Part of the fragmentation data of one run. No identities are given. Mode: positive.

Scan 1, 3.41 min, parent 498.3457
S (> 20 %) at m/z 480.2958 / 184.0624.
M (5–20 %) at m/z 437.1645 / 186.0466 / 185.0665.
W (≤ 5 %) at m/z 478.3625.

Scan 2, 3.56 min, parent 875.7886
S (> 20 %) at m/z 858.6029 / 602.4590 / 601.4688 / 578.5190 / 577.4489 / 576.4153 / 575.3975.
M (5–20 %) at m/z 840.6910 / 313.2127.
W (≤ 5 %) at m/z 652.0818 / 604.5491 / 603.4943.

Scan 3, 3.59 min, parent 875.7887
S (> 20 %) at m/z 858.5746 / 602.4456 / 601.4421 / 578.4387 / 577.4784 / 576.4344 / 575.5141.
M (5–20 %) at m/z 840.6282.
W (≤ 5 %) at m/z 604.5965 / 603.5031 / 246.2710.

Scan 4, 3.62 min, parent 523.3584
S (> 20 %) at m/z 505.3289 / 184.0641.
M (5–20 %) at m/z 504.3459 / 185.0273.

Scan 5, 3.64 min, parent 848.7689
S (> 20 %) at m/z 575.3989 / 551.4262 / 549.3983.
M (5–20 %) at m/z 831.6946 / 577.4481.
W (≤ 5 %) at m/z 831.1544 / 603.3854 / 576.5911 / 574.3978 / 550.3682 / 313.1905 / 263.2856.

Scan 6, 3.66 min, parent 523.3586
S (> 20 %) at m/z 505.3058 / 504.3581 / 184.0524.
M (5–20 %) at m/z 185.0626.

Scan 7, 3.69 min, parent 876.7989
S (> 20 %) at m/z 859.5539 / 603.4493 / 577.4449.
M (5–20 %) at m/z 841.8500 / 602.4481 / 601.5748 / 579.6041 / 578.5272 / 576.4537 / 575.4562.
W (≤ 5 %) at m/z 605.6766.

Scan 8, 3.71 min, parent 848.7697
S (> 20 %) at m/z 577.4066 / 575.4160 / 551.3866 / 549.4266.
M (5–20 %) at m/z 831.4984.
W (≤ 5 %) at m/z 603.5243 / 576.4313 / 574.3574 / 550.3985 / 263.2869.

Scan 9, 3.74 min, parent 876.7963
S (> 20 %) at m/z 859.5978 / 603.4872 / 602.5013 / 577.4384.
M (5–20 %) at m/z 841.5551 / 579.4681 / 578.4790 / 576.5217 / 575.5685.
W (≤ 5 %) at m/z 604.4790.

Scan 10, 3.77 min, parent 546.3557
S (> 20 %) at m/z 528.2965 / 184.0516.
M (5–20 %) at m/z 486.2173.
W (≤ 5 %) at m/z 529.1912 / 487.2491.

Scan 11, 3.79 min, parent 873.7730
S (> 20 %) at m/z 856.5244 / 600.4430 / 576.5237.
M (5–20 %) at m/z 838.4241 / 602.6453 / 599.4289 / 575.5093 / 573.6454.
W (≤ 5 %) at m/z 578.5836 / 574.5276.

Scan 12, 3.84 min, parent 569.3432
S (> 20 %) at m/z 551.3047 / 550.2881 / 184.0668.
M (5–20 %) at m/z 185.0628.

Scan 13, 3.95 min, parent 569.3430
S (> 20 %) at m/z 551.3029 / 550.3053 / 184.0750.
W (≤ 5 %) at m/z 185.0346.

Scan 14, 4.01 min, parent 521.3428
S (> 20 %) at m/z 503.2962 / 502.3075 / 184.0602.
M (5–20 %) at m/z 185.0654.

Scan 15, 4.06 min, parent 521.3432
S (> 20 %) at m/z 503.2859 / 502.2844 / 184.0526.
M (5–20 %) at m/z 185.0433.

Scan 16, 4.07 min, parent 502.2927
S (> 20 %) at m/z 485.1603 / 484.1741 / 459.1757 / 441.2052 / 361.2231.
M (5–20 %) at m/z 287.1932 / 269.1406.
W (≤ 5 %) at m/z 330.3280.

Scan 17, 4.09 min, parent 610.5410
S (> 20 %) at m/z 575.4088 / 355.0211 / 313.1923.
M (5–20 %) at m/z 593.4323 / 592.4272 / 542.3400 / 337.2973 / 267.0638 / 221.1734 / 184.1657.
W (≤ 5 %) at m/z 576.8456 / 563.9821 / 525.1008 / 414.8247 / 370.9670 / 339.3040 / 281.1530.

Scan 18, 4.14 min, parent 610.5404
S (> 20 %) at m/z 575.4382 / 354.9938 / 313.2242.
M (5–20 %) at m/z 593.0616 / 592.3433 / 542.3447 / 370.9831 / 337.3094 / 281.0903 / 267.1101 / 221.0921.
W (≤ 5 %) at m/z 593.5800 / 491.3138 / 463.4159 / 339.4135 / 184.1469.

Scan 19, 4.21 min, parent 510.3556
S (> 20 %) at m/z 492.3000 / 198.0728 / 184.0636.

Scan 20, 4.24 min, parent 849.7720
S (> 20 %) at m/z 578.4164 / 576.4763 / 575.5316 / 552.5017.
M (5–20 %) at m/z 832.5779 / 577.4543 / 551.4586 / 550.4625 / 549.4274.
W (≤ 5 %) at m/z 604.3527 / 603.6143 / 574.8709.

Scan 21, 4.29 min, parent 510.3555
S (> 20 %) at m/z 492.3051 / 184.0608.
M (5–20 %) at m/z 198.0563.
W (≤ 5 %) at m/z 491.3024.

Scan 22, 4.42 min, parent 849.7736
S (> 20 %) at m/z 578.5038 / 576.4145 / 575.3900 / 552.4713.
M (5–20 %) at m/z 832.4441 / 577.4995 / 551.4794 / 550.3981 / 549.4631.
W (≤ 5 %) at m/z 313.3665.

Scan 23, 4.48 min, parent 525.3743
S (> 20 %) at m/z 507.3254 / 184.0368.
M (5–20 %) at m/z 506.3515 / 185.0586.

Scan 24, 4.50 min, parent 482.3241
S (> 20 %) at m/z 464.1413 / 341.2455.
M (5–20 %) at m/z 465.1392.
W (≤ 5 %) at m/z 421.2889.

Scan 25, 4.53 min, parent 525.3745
S (> 20 %) at m/z 507.3520 / 506.3807 / 184.0583.
M (5–20 %) at m/z 185.0356.

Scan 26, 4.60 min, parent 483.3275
S (> 20 %) at m/z 465.1386 / 342.2504.
M (5–20 %) at m/z 466.2555 / 341.3324.
W (≤ 5 %) at m/z 464.3931 / 422.1949.

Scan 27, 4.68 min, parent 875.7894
S (> 20 %) at m/z 858.5904 / 602.5259 / 601.5074 / 578.5943 / 577.5335 / 576.4338 / 575.4566.
M (5–20 %) at m/z 840.6983.
W (≤ 5 %) at m/z 859.2054 / 604.4730.

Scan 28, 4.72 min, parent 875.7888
S (> 20 %) at m/z 858.5429 / 602.4642 / 601.4645 / 578.5916 / 577.4713 / 576.4323 / 575.5204.
M (5–20 %) at m/z 840.6858 / 604.3984.
W (≤ 5 %) at m/z 859.1550 / 574.9211 / 562.6597.

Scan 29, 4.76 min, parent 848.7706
S (> 20 %) at m/z 577.4663 / 575.4341 / 551.4323 / 549.4268.
M (5–20 %) at m/z 831.5593.
W (≤ 5 %) at m/z 603.5101 / 576.4689 / 574.4679.

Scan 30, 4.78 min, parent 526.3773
S (> 20 %) at m/z 508.3324 / 507.3798 / 465.1917 / 184.0488.
M (5–20 %) at m/z 186.0456 / 185.0586.
W (≤ 5 %) at m/z 509.2488 / 506.3875.

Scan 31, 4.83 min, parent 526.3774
S (> 20 %) at m/z 508.3263 / 465.2060 / 184.0604.
M (5–20 %) at m/z 507.3540 / 186.0234 / 185.0561.
W (≤ 5 %) at m/z 509.1856 / 506.3669.

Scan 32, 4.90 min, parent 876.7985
S (> 20 %) at m/z 859.5756 / 603.5506 / 602.5436 / 577.4434 / 576.4542.
M (5–20 %) at m/z 841.7580 / 601.5350 / 579.4176 / 578.4736 / 575.3759 / 526.2557.
W (≤ 5 %) at m/z 605.4454.

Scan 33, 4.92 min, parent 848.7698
S (> 20 %) at m/z 577.4238 / 575.4035 / 551.3877.
M (5–20 %) at m/z 831.6907 / 603.5603 / 574.4460 / 549.4827.
W (≤ 5 %) at m/z 576.4578 / 550.4970 / 313.3700.

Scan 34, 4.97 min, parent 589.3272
S (> 20 %) at m/z 572.1811 / 571.3617 / 531.1799 / 277.2629.
M (5–20 %) at m/z 547.0458 / 529.6325 / 528.5069 / 521.0443 / 487.2204 / 460.3535 / 459.2313 / 383.2272 / 339.2255 / 337.1393 / 305.1315 / 300.9594 / 286.8614 / 225.2219.
W (≤ 5 %) at m/z 546.2305 / 543.9651 / 525.3205 / 477.3636 / 389.3636 / 349.3143 / 341.3636 / 319.0909 / 237.1467 / 221.1818.

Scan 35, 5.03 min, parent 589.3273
S (> 20 %) at m/z 572.1761 / 571.3190 / 531.0921 / 277.3293.
M (5–20 %) at m/z 554.2171 / 553.6802 / 544.2203 / 521.3630 / 459.4116 / 378.8679 / 365.3216 / 332.3233 / 313.1863 / 198.2325 / 187.1329 / 146.9051.
W (≤ 5 %) at m/z 557.4545 / 269.1818 / 258.9091 / 182.1818.

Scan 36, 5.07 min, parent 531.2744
S (> 20 %) at m/z 411.0987 / 397.1135 / 307.0004 / 243.0956 / 235.0887 / 133.0787.
M (5–20 %) at m/z 513.2144 / 469.3643 / 279.0371 / 261.1465 / 237.1100 / 220.1527 / 199.0820 / 157.1715 / 151.1538.
W (≤ 5 %) at m/z 512.4220 / 495.1610 / 487.1917 / 470.3520 / 295.1025 / 277.1029 / 247.1485 / 245.1835 / 229.1486 / 205.1642 / 187.1457 / 177.1669 / 171.2170.

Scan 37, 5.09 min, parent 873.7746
S (> 20 %) at m/z 856.6395 / 600.5076.
M (5–20 %) at m/z 602.4077 / 599.4507 / 576.4230 / 575.4818 / 574.5257.
W (≤ 5 %) at m/z 855.8015 / 838.8517 / 838.2430 / 577.5837 / 573.4942.

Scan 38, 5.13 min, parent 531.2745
S (> 20 %) at m/z 411.0970 / 397.0753 / 307.0258 / 243.0139 / 235.1016 / 133.0534.
M (5–20 %) at m/z 513.2046 / 469.2882 / 279.1247 / 277.1339 / 261.0964 / 247.1317 / 237.1090 / 220.1083 / 199.1012 / 157.0706 / 151.1844.
W (≤ 5 %) at m/z 495.3413 / 487.3528 / 485.2159 / 473.3006 / 395.2306 / 253.3111 / 245.1054 / 229.1940 / 205.1383 / 187.1034 / 171.2107.

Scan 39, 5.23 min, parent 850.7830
S (> 20 %) at m/z 577.4161 / 576.3895 / 551.4227.
M (5–20 %) at m/z 833.7704 / 833.1722 / 579.5137 / 553.5013 / 552.5756 / 550.4273.
W (≤ 5 %) at m/z 832.4626 / 605.5726 / 578.5961 / 575.5255.

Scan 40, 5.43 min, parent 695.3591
S (> 20 %) at m/z 678.6966 / 677.3794 / 659.5611 / 636.4381 / 627.3597 / 576.5075 / 575.4271 / 423.4184 / 421.3355 / 397.3968 / 395.3490 / 325.1179 / 184.1066.
M (5–20 %) at m/z 676.4458 / 660.2545 / 650.9630 / 604.7111 / 595.4989 / 552.5940 / 547.5423 / 506.5937 / 505.5844 / 449.4544 / 422.1347 / 367.1923 / 257.1749 / 185.1526.
W (≤ 5 %) at m/z 408.9503.

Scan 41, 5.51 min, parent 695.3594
S (> 20 %) at m/z 677.4968 / 627.4223 / 575.5552 / 397.2936 / 325.1366 / 184.1485.
M (5–20 %) at m/z 667.3573 / 663.5576 / 662.5505 / 659.5303 / 636.2202 / 635.3644 / 576.5040 / 561.4213 / 526.1852 / 423.2377 / 422.4001 / 421.3105 / 395.4111.
W (≤ 5 %) at m/z 678.4448 / 660.3072 / 650.5852 / 637.6330 / 619.3165 / 577.4063 / 534.5810 / 505.3192 / 367.2237.

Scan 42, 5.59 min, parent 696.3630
S (> 20 %) at m/z 637.3800 / 636.4037 / 628.2870 / 627.3541 / 577.6266 / 576.3942 / 423.3248 / 422.3252 / 397.2649 / 325.2858.
M (5–20 %) at m/z 679.4011 / 678.8036 / 678.1251 / 677.3765 / 577.1163 / 512.2697 / 499.2826 / 398.3583 / 311.3652 / 184.0877.
W (≤ 5 %) at m/z 660.8595 / 451.8606 / 425.3699 / 424.3138 / 396.2682 / 395.4529 / 356.1376 / 325.9169.

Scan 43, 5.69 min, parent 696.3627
S (> 20 %) at m/z 679.1959 / 678.3484 / 637.4062 / 628.3599 / 627.2630 / 577.4892 / 576.4447 / 423.2893 / 397.3973.
M (5–20 %) at m/z 677.6960 / 655.3788 / 636.4868 / 635.9706 / 507.5321 / 480.3600 / 479.4089 / 425.3565 / 424.3579 / 422.4597 / 421.8608 / 421.2155 / 398.3390 / 356.1744 / 326.2756 / 325.0283.
W (≤ 5 %) at m/z 555.6635 / 521.5054 / 353.9630.

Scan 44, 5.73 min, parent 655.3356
S (> 20 %) at m/z 638.4625 / 637.9465.
M (5–20 %) at m/z 586.9899 / 493.3713 / 465.5623 / 381.2350 / 355.3834.
W (≤ 5 %) at m/z 529.2643 / 494.3765 / 480.5231 / 383.1829 / 356.3223 / 353.3589.

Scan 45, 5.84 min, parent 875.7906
S (> 20 %) at m/z 858.5949 / 602.4620 / 601.4535 / 578.4482 / 576.3830 / 575.5412.
M (5–20 %) at m/z 840.8011 / 577.4888.
W (≤ 5 %) at m/z 857.5566.

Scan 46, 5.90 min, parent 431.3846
S (> 20 %) at m/z 243.8278 / 228.1273 / 173.1908.
M (5–20 %) at m/z 342.9329 / 227.0616 / 226.1444 / 209.0801 / 198.2530 / 191.0798 / 175.0474 / 163.1723 / 131.1364.
W (≤ 5 %) at m/z 384.7974 / 373.2263 / 362.7280 / 211.1461 / 208.1527 / 193.0776 / 180.2311 / 117.1073.

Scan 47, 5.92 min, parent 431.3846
S (> 20 %) at m/z 243.9267 / 228.1297 / 173.0773.
M (5–20 %) at m/z 362.8157 / 343.0388 / 227.0481 / 226.1378 / 209.1229 / 198.2187 / 181.2163 / 175.0407.
W (≤ 5 %) at m/z 413.3120 / 385.6812 / 385.0348 / 373.2451 / 301.3217 / 271.9739 / 211.1768 / 208.2449 / 193.1847 / 158.0538.

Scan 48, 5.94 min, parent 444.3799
S (> 20 %) at m/z 427.3160 / 426.5136 / 376.2499 / 311.3408 / 188.1603.
M (5–20 %) at m/z 386.3212 / 381.4487 / 377.1023 / 375.2208 / 370.3156 / 308.7838 / 301.0763 / 177.2291.
W (≤ 5 %) at m/z 425.7273 / 424.1818 / 400.3636 / 399.2727 / 391.1818 / 387.0000 / 384.1422 / 363.0909 / 273.1818.

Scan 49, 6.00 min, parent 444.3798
S (> 20 %) at m/z 427.2879 / 376.7335 / 376.1092 / 325.2776 / 234.1910 / 187.9951.
M (5–20 %) at m/z 435.0000 / 426.4524 / 399.3326 / 385.2245 / 384.0394 / 374.1818 / 356.8191 / 342.9411 / 329.8182 / 316.3163 / 222.0485 / 191.8697 / 185.2268.
W (≤ 5 %) at m/z 425.9091.

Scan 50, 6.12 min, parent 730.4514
S (> 20 %) at m/z 713.4247 / 712.5364.
M (5–20 %) at m/z 671.4256 / 662.4587 / 503.2326 / 343.1429.
W (≤ 5 %) at m/z 702.4028 / 694.3215 / 667.0468 / 648.7646 / 623.3179 / 577.3728 / 571.2694 / 439.0847 / 429.2353 / 396.9552 / 299.3212 / 202.1378.

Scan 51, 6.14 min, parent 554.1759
S (> 20 %) at m/z 537.1869 / 535.3350.
M (5–20 %) at m/z 536.2598 / 519.2945 / 493.3254 / 486.0704 / 184.1678.
W (≤ 5 %) at m/z 509.2294 / 471.7760 / 470.8995 / 371.0954 / 355.3699 / 337.3744 / 327.2311 / 311.3132 / 240.2710 / 239.1638 / 185.0878.

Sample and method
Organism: Mus musculus
Mass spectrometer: LTQ-FT Thermo Scientific
Genotype: wild type
Treatment: fasted, normal chow diet
Method: phospholipid positive mode LC-MS, FT-ICR
Material: hepatocyte lipid droplets
Data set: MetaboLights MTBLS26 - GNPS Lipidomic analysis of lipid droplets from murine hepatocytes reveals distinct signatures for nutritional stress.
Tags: murine
Accession: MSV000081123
